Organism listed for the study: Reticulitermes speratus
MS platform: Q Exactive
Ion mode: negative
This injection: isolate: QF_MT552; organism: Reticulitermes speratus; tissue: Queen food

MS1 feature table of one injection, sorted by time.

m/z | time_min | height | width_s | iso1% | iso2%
660.7108 | 40.01 | 7.3e4 | 15 | - | -
656.7172 | 40.01 | 6.3e4 | 15 | - | -
350.8583 | 40.01 | 3.6e4 | 9 | - | -
351.8679 | 40.01 | 3.5e4 | 9 | - | -
501.7537 | 40.01 | 3.4e4 | 15 | - | -
306.8593 | 40.01 | 3.3e4 | 9 | - | -
221.9464 | 40.01 | 2.2e4 | 13 | - | -
227.8940 | 40.01 | 1.8e4 | 21 | - | -
251.9823 | 40.01 | 1.7e4 | 28 | - | -
271.1188 | 40.01 | 1.7e4 | 32 | - | -
351.9427 | 40.01 | 1.5e4 | 27 | - | -
401.9250 | 40.01 | 1.4e4 | 15 | - | -
407.1891 | 40.01 | 1.2e4 | 90 | - | -
243.0872 | 40.01 | 1.2e4 | 93 | - | -
329.1245 | 40.01 | 1.2e4 | 53 | - | -
273.0982 | 40.19 | 1.5e4 | 116 | - | -
553.8402 | 40.26 | 8.9e4 | 14 | - | -
498.7887 | 40.26 | 7.0e4 | 16 | - | -
507.7986 | 40.26 | 5.5e4 | 12 | - | -
465.7875 | 40.26 | 5.2e4 | 23 | - | -
509.7977 | 40.26 | 3.9e4 | 25 | - | -
555.8394 | 40.26 | 3.2e4 | 20 | - | -
533.7749 | 40.26 | 1.7e4 | 18 | - | -
353.8561 | 40.29 | 1.1e4 | 33 | - | -
433.2083 | 40.32 | 1.1e4 | 14 | - | -
467.7865 | 40.35 | 5.4e4 | 20 | - | -
743.6066 | 40.35 | 2.5e4 | 12 | - | -
571.8868 | 40.35 | 1.4e4 | 18 | - | -
351.8679 | 40.35 | 1.1e4 | 16 | - | -
319.8885 | 40.39 | 1.1e4 | 33 | - | -
504.7795 | 40.42 | 1.8e4 | 18 | - | -
496.7908 | 40.52 | 7.7e4 | 13 | - | -
225.0071 | 40.52 | 1.4e4 | 38 | - | -
253.1443 | 40.52 | 1.2e4 | 21 | - | -
401.9248 | 40.64 | 1.3e4 | 64 | - | -
375.1665 | 40.77 | 1.2e4 | 89 | - | -
498.7884 | 40.80 | 7.5e4 | 10 | - | -
553.8405 | 40.80 | 6.5e4 | 6 | - | -
465.7872 | 40.80 | 6.0e4 | 10 | - | -
529.8030 | 40.80 | 5.5e4 | 10 | - | -
496.7911 | 40.80 | 4.3e4 | 12 | 44 | -
467.7865 | 40.80 | 3.5e4 | 10 | - | -
509.7978 | 40.80 | 3.4e4 | 8 | - | -
483.8337 | 40.80 | 2.7e4 | 8 | - | -
251.1482 | 40.80 | 2.2e4 | 32 | - | -
525.8090 | 40.80 | 1.8e4 | 13 | - | -
342.0520 | 40.83 | 1.3e4 | 66 | - | -
336.8593 | 40.99 | 1.1e4 | 14 | - | -
348.9847 | 40.99 | 1.1e4 | 58 | - | -
551.5054 | 41.02 | 2.0e4 | 7 | - | -
303.9390 | 41.02 | 1.2e4 | 62 | - | -
557.8345 | 41.05 | 9.5e4 | 7 | - | -
511.7931 | 41.05 | 7.7e4 | 7 | - | -
539.7877 | 41.05 | 5.4e4 | 7 | - | -
498.7873 | 41.05 | 5.0e4 | 9 | - | -
553.8406 | 41.05 | 2.8e4 | 7 | - | -
465.7880 | 41.05 | 2.5e4 | 6 | - | -
555.8394 | 41.05 | 2.3e4 | 5 | - | -
236.0959 | 41.05 | 1.2e4 | 28 | - | -
389.1823 | 41.05 | 1.1e4 | 118 | - | -
347.1350 | 41.08 | 1.2e4 | 26 | - | -
378.9814 | 41.15 | 1.1e4 | 94 | - | -
361.1512 | 41.15 | 1.1e4 | 21 | - | -
434.1657 | 41.30 | 1.2e4 | 93 | - | -
480.1715 | 41.32 | 1.1e4 | 35 | - | -
302.8989 | 41.42 | 1.2e4 | 24 | - | -
503.7827 | 41.46 | 8.8e4 | 15 | - | -
571.8864 | 41.46 | 6.9e4 | 18 | - | -
350.8582 | 41.46 | 6.4e4 | 13 | - | -
463.7691 | 41.46 | 5.4e4 | 15 | - | -
556.7782 | 41.46 | 5.3e4 | 10 | - | -
356.8310 | 41.46 | 5.2e4 | 15 | - | -
463.7918 | 41.46 | 5.2e4 | 16 | - | -
501.7532 | 41.46 | 4.8e4 | 18 | - | -
613.7189 | 41.46 | 4.6e4 | 11 | - | -
527.8078 | 41.46 | 4.4e4 | 12 | - | -
568.7722 | 41.46 | 4.1e4 | 20 | - | -
413.7918 | 41.46 | 4.1e4 | 8 | - | -
506.7578 | 41.46 | 3.7e4 | 17 | - | -
363.8764 | 41.46 | 3.7e4 | 17 | - | -
420.8415 | 41.46 | 3.7e4 | 6 | - | -
440.9251 | 41.46 | 3.6e4 | 17 | - | -
499.7886 | 41.46 | 3.2e4 | 23 | - | -
309.8565 | 41.46 | 3.2e4 | 17 | - | -
455.8028 | 41.46 | 2.9e4 | 8 | - | -
307.8559 | 41.46 | 2.6e4 | 24 | - | -
379.8634 | 41.46 | 1.8e4 | 13 | - | -
342.8250 | 41.46 | 1.6e4 | 26 | - | -
345.1557 | 41.46 | 1.6e4 | 45 | - | -
374.9900 | 41.46 | 1.5e4 | 60 | - | -
420.9867 | 41.46 | 1.5e4 | 34 | - | -
376.8915 | 41.46 | 1.4e4 | 23 | - | -
299.1497 | 41.46 | 1.4e4 | 54 | - | -
360.8814 | 41.46 | 1.3e4 | 15 | - | -
504.0799 | 41.46 | 1.1e4 | 56 | - | -
519.7710 | 41.49 | 3.4e4 | 19 | - | -
462.0325 | 41.49 | 1.8e4 | 20 | - | -
288.9365 | 41.49 | 1.3e4 | 38 | - | -
237.8878 | 41.52 | 1.4e4 | 15 | - | -
535.7934 | 41.55 | 9.6e4 | 18 | - | -
